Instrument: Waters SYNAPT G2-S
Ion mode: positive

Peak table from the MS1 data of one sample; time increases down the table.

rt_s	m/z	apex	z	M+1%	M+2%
1461	260.957	1.5e2	-	-	-
1461	101.950	1.5e2	-	-	-
1461	570.591	1.4e2	-	-	-
1462	836.239	1.6e2	-	-	-
1462	401.215	1.4e2	-	-	-
1462	614.480	1.4e2	-	-	-
1463	246.999	2.2e2	-	-	-
1463	360.955	1.8e2	-	-	-
1464	143.036	4.2e2	-	-	-
1464	612.177	3.4e2	-	-	-
1464	189.114	2.7e2	-	-	-
1464	279.277	1.9e2	-	-	-
1465	800.244	3.0e2	-	-	-
1465	637.463	1.9e2	-	-	-
1465	269.301	1.9e2	-	-	-
1466	258.278	3.2e2	-	-	-
1466	612.184	2.2e2	-	-	-
1466	308.009	2.0e2	-	-	-
1466	835.245	1.7e2	-	-	-
1466	420.969	1.6e2	-	-	-
1466	144.103	1.5e2	-	-	-
1467	835.231	4.4e2	-	-	-
1467	488.509	1.4e2	-	-	-
1469	267.037	1.5e2	-	-	-
1470	761.221	3.7e2	-	-	-
1470	799.238	3.4e2	-	-	-
1470	355.069	2.2e2	-	-	-
1470	125.107	1.5e2	-	-	-
1471	326.377	3.7e2	-	-	-
1471	323.990	2.9e2	-	-	-
1471	247.166	2.6e2	-	-	-
1471	833.252	2.3e2	-	-	-
1471	516.537	2.1e2	-	-	-
1472	752.231	4.9e2	-	-	-
1472	346.312	1.5e2	-	-	-
1473	801.233	1.6e2	-	-	-
1473	271.167	1.5e2	-	-	-
1473	436.942	1.4e2	-	-	-
1474	268.032	2.4e2	-	-	-
1474	703.503	1.7e2	-	-	-
1474	301.021	1.4e2	-	-	-
1475	439.169	1.4e2	-	-	-
1476	306.305	3.1e2	-	-	-
1476	308.013	1.7e2	-	-	-
1476	570.597	1.4e2	-	-	-
1477	536.162	3.2e2	-	-	-
1477	801.254	2.0e2	-	-	-
1477	460.477	1.7e2	-	-	-
1478	760.226	3.7e2	-	-	-
1479	217.104	4.0e2	-	-	-
1479	526.426	2.1e2	-	-	-
1479	610.192	1.6e2	-	-	-
1479	344.978	1.4e2	-	-	-
1481	273.167	2.2e2	-	-	-
1481	195.184	2.1e2	-	-	-
1481	615.448	1.5e2	-	-	-
1482	799.238	3.5e2	-	-	-
1483	836.231	2.0e2	-	-	-
1483	423.197	1.8e2	-	-	-
1483	141.050	1.6e2	-	-	-
1483	762.211	1.6e2	-	-	-
1485	133.063	4.1e2	-	-	-
1485	751.238	3.2e2	-	-	-
1485	612.181	2.3e2	-	-	-
1486	209.172	2.0e2	-	-	-
1486	715.159	1.7e2	-	-	-
1486	363.309	1.4e2	-	-	-
1487	143.018	3.8e2	-	-	-
1487	143.037	3.3e2	-	-	-
1487	429.235	1.4e2	-	-	-
1488	266.039	2.4e2	-	-	-
1490	834.243	4.1e2	-	-	-
1492	158.014	3.3e2	-	-	-
1492	262.976	2.2e2	-	-	-
1493	180.976	2.7e2	-	-	-
1493	174.091	1.8e2	-	-	-
